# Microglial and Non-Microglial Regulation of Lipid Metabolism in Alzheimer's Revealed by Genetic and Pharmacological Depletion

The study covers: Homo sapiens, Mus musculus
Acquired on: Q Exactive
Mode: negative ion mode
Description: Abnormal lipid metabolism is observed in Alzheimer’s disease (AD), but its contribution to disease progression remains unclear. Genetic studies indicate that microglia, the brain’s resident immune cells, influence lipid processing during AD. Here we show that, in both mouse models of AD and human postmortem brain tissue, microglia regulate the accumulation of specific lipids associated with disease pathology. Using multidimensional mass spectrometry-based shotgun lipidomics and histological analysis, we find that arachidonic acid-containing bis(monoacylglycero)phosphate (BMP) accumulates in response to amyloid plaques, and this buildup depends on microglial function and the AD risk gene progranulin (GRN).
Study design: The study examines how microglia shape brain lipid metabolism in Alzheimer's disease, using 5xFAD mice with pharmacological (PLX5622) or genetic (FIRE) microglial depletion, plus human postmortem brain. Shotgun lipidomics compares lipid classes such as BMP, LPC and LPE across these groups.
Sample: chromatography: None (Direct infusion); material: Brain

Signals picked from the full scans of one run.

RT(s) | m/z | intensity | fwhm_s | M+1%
27 | 513.307 | 4.3e4 | 7 | -
28 | 895.577 | 5.4e4 | 8 | -
28 | 740.665 | 4.6e4 | 5 | -
28 | 758.676 | 4.4e4 | 5 | -
28 | 776.495 | 4.3e4 | 4 | -
28 | 810.941 | 4.5e4 | 4 | -
28 | 730.608 | 4.3e4 | 5 | -
29 | 921.612 | 5.5e4 | 14 | -
29 | 814.719 | 4.9e4 | 8 | -
31 | 785.486 | 5.6e4 | 12 | -
31 | 715.616 | 4.4e4 | 8 | -
31 | 746.556 | 5.5e4 | 4 | -
32 | 576.969 | 4.4e4 | 5 | -
32 | 746.640 | 4.6e4 | 5 | -
33 | 806.499 | 5.6e4 | 4 | -
33 | 805.471 | 5.0e4 | 5 | -
33 | 644.535 | 4.6e4 | 7 | -
33 | 946.577 | 5.7e4 | 10 | -
33 | 903.520 | 5.4e4 | 4 | -
33 | 588.953 | 5.1e4 | 4 | -
33 | 574.973 | 5.0e4 | 3 | -
34 | 975.917 | 4.7e4 | 5 | -
34 | 642.960 | 4.5e4 | 3 | -
35 | 855.520 | 5.6e4 | 17 | -
35 | 659.517 | 5.2e4 | 5 | -
35 | 702.541 | 5.1e4 | 6 | -
35 | 779.477 | 5.6e4 | 6 | -
35 | 758.566 | 5.3e4 | 5 | -
35 | 814.513 | 5.3e4 | 8 | -
35 | 912.457 | 4.7e4 | 4 | -
36 | 770.424 | 5.0e4 | 10 | -
37 | 903.601 | 4.8e4 | 5 | -
37 | 776.494 | 3.7e4 | 4 | -
38 | 814.719 | 5.5e4 | 8 | -
38 | 722.831 | 4.8e4 | 15 | -
38 | 841.701 | 3.7e4 | 5 | -
39 | 820.602 | 4.6e4 | 3 | -
39 | 895.576 | 4.6e4 | 4 | -
39 | 944.507 | 4.5e4 | 5 | -
39 | 820.539 | 3.8e4 | 3 | -
40 | 718.531 | 5.7e4 | 7 | -
40 | 616.504 | 4.7e4 | 14 | -
40 | 872.634 | 4.6e4 | 8 | -
40 | 806.497 | 4.3e4 | 4 | -
40 | 830.482 | 5.6e4 | 6 | -
40 | 921.612 | 4.2e4 | 4 | -
41 | 779.478 | 5.3e4 | 4 | -
41 | 858.924 | 5.2e4 | 12 | -
41 | 845.542 | 5.1e4 | 9 | -
41 | 760.582 | 5.2e4 | 3 | -
41 | 772.580 | 4.9e4 | 4 | -
41 | 740.551 | 4.4e4 | 3 | -
41 | 568.265 | 4.1e4 | 3 | -
42 | 680.507 | 5.5e4 | 12 | -
43 | 599.317 | 4.3e4 | 5 | -
43 | 620.942 | 5.1e4 | 3 | -
43 | 604.513 | 5.1e4 | 24 | -
43 | 501.328 | 4.7e4 | 4 | -
44 | 724.429 | 4.9e4 | 5 | -
44 | 903.601 | 4.5e4 | 3 | -
44 | 888.932 | 5.5e4 | 6 | -
44 | 545.318 | 5.4e4 | 16 | -
44 | 712.634 | 4.8e4 | 4 | -
44 | 702.614 | 4.6e4 | 13 | -
45 | 858.654 | 5.1e4 | 15 | -
45 | 932.492 | 4.7e4 | 3 | -
46 | 893.617 | 5.5e4 | 7 | -
46 | 746.639 | 4.1e4 | 5 | -
47 | 573.481 | 5.5e4 | 24 | -
47 | 626.525 | 5.5e4 | 6 | -
48 | 855.934 | 5.5e4 | 3 | -
48 | 732.551 | 5.3e4 | 3 | -
48 | 657.575 | 4.1e4 | 5 | -
48 | 730.645 | 4.0e4 | 6 | -
49 | 631.485 | 5.4e4 | 6 | -
49 | 670.588 | 5.0e4 | 6 | -
49 | 921.846 | 5.2e4 | 2 | -
49 | 851.493 | 3.8e4 | 4 | -
51 | 768.953 | 4.9e4 | 3 | -
51 | 781.473 | 5.4e4 | 6 | -
52 | 776.477 | 5.5e4 | 4 | -
52 | 641.525 | 4.1e4 | 7 | -
52 | 586.861 | 5.2e4 | 9 | -
52 | 718.530 | 5.0e4 | 4 | -
53 | 925.921 | 5.4e4 | 8 | -
53 | 738.554 | 4.4e4 | 5 | -
53 | 845.542 | 5.5e4 | 5 | -
53 | 921.612 | 5.4e4 | 20 | -
53 | 751.425 | 5.2e4 | 8 | -
53 | 889.668 | 4.9e4 | 6 | -
53 | 592.964 | 4.7e4 | 5 | -
53 | 730.562 | 4.4e4 | 4 | -
53 | 898.485 | 4.4e4 | 4 | -
53 | 832.498 | 4.3e4 | 2 | -
54 | 626.525 | 5.4e4 | 7 | -
54 | 898.767 | 5.4e4 | 7 | -
55 | 830.481 | 5.6e4 | 5 | -
55 | 851.493 | 5.3e4 | 6 | -
55 | 814.719 | 5.2e4 | 19 | -
55 | 620.943 | 5.0e4 | 9 | -
